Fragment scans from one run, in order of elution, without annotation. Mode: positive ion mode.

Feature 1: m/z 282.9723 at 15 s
m/z | Abund
198.9371 | 1000
150.0113 | 935
216.9499 | 694
202.9347 | 537
158.9950 | 509
225.0812 | 463
236.0171 | 463
235.0052 | 454
269.0022 | 454
112.0806 | 444
239.0266 | 435
156.0717 | 426
191.9619 | 389
199.9413 | 389
236.9319 | 389
252.0821 | 389
272.1344 | 389
177.9368 | 380
116.9865 | 370
129.0997 | 370
187.0073 | 370
198.8876 | 370
235.9590 | 370
120.0057 | 361
180.9111 | 361
194.0183 | 361
112.9438 | 352
235.0643 | 352

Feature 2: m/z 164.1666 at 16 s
m/z | Abund
120.0797 | 1000
120.0993 | 788
146.0224 | 788
98.9649 | 773
125.0712 | 743
123.0434 | 652
127.0214 | 652
162.1171 | 606
102.0909 | 591
120.0014 | 561
162.1374 | 561
130.0645 | 546
104.9045 | 530
121.8743 | 515
129.0115 | 485
144.9916 | 485
162.0791 | 424
162.0285 | 394
145.0119 | 364
121.1023 | 243
145.0790 | 152

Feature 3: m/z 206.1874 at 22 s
m/z | Abund
159.9635 | 1000
143.0122 | 983
91.0387 | 916
129.0749 | 916
166.0884 | 814
200.9865 | 797
159.0814 | 780
117.9332 | 729
163.0459 | 712
179.0533 | 695
92.9797 | 610
100.9323 | 559
170.1153 | 559
204.1327 | 543
149.0095 | 526
188.1246 | 526
130.9398 | 441
142.0918 | 322
190.2264 | 305
182.0182 | 288
171.0717 | 220

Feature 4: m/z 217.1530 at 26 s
m/z | Abund
162.0742 | 1000
189.0973 | 896
140.9815 | 879
177.1626 | 862
157.0787 | 845
199.1318 | 793
173.9988 | 759
142.9873 | 741
194.9924 | 672
185.0289 | 552
202.1304 | 552
201.1500 | 535
174.9870 | 517
142.9397 | 431
176.9322 | 397

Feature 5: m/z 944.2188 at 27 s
m/z | Abund
881.0432 | 1000
703.0614 | 938
803.4824 | 918
527.9273 | 877
853.0211 | 877
325.0909 | 816
830.9490 | 796
838.0189 | 755
929.9620 | 755
756.8151 | 735
803.9393 | 735
812.9913 | 673
874.0643 | 673
835.0206 | 653
846.4959 | 653
931.8137 | 633
365.0966 | 612
792.9644 | 612
801.0308 | 592
848.6334 | 592
483.9560 | 571
852.9572 | 571
194.1265 | 530
803.7305 | 530
851.5515 | 530
524.4534 | 367
938.4763 | 184

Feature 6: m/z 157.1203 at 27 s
m/z | Abund
141.0902 | 1000
113.0580 | 576
137.0497 | 576
113.1046 | 554
125.0023 | 522
139.9580 | 522
106.9956 | 489
95.0438 | 478
117.9482 | 424
137.0313 | 413
141.9613 | 337
131.9731 | 315
111.0005 | 294
155.0616 | 130
113.9611 | 109

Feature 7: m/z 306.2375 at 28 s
m/z | Abund
147.0746 | 1000
245.0771 | 379
98.9768 | 359
187.9881 | 345
286.1083 | 345
258.8558 | 338
132.0989 | 331
280.9921 | 331
173.9935 | 324
264.0873 | 283
118.0866 | 276
239.0714 | 276
176.0678 | 255
157.0875 | 248
260.0385 | 248
192.9832 | 228
247.8666 | 207
229.1140 | 193
191.8736 | 145
299.2985 | 41
149.1528 | 34

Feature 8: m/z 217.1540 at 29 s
m/z | Abund
157.0862 | 1000
169.9933 | 490
202.0315 | 480
197.0511 | 459
199.0055 | 459
127.0798 | 418
174.0539 | 408
145.9720 | 388
153.0858 | 357
174.9923 | 347
200.0820 | 337
180.9325 | 275
157.1573 | 92

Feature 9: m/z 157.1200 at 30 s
m/z | Abund
110.0731 | 1000
141.9593 | 650
100.0467 | 550
113.9611 | 470
125.9474 | 460
139.9793 | 420
155.1038 | 420
146.0442 | 400
130.0624 | 390
133.9348 | 390
98.0211 | 380
117.0834 | 380
131.9755 | 310
141.0926 | 310
128.9483 | 300
139.0744 | 290
97.9758 | 210
110.8643 | 100
155.1236 | 60

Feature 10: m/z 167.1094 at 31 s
m/z | Abund
125.9854 | 1000
120.0799 | 341
103.9551 | 333
107.0471 | 333
149.0459 | 333
151.0934 | 302
165.1282 | 295
132.0966 | 264
139.9769 | 264
120.9405 | 248
125.1604 | 186
109.0221 | 171
108.9411 | 78
164.9160 | 78

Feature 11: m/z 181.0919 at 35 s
m/z | Abund
141.9579 | 1000
157.0052 | 562
140.9603 | 438
81.9666 | 419
165.0974 | 419
121.0630 | 409
151.1129 | 409
159.9678 | 352
158.9785 | 343
163.9439 | 324
96.0552 | 295
157.1498 | 267
160.9615 | 267
164.0713 | 267
98.0290 | 171

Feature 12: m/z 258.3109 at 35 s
m/z | Abund
238.0726 | 1000
137.0311 | 873
109.9548 | 841
75.8817 | 762
181.9214 | 762
107.0882 | 698
229.8676 | 698
128.9844 | 682
197.9235 | 667
216.9059 | 667
256.1960 | 667
222.9848 | 651
239.1422 | 555
229.9430 | 381
93.0333 | 365
75.9597 | 159
165.2023 | 95

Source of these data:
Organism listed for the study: Homo sapiens
Acquired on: maXis
Study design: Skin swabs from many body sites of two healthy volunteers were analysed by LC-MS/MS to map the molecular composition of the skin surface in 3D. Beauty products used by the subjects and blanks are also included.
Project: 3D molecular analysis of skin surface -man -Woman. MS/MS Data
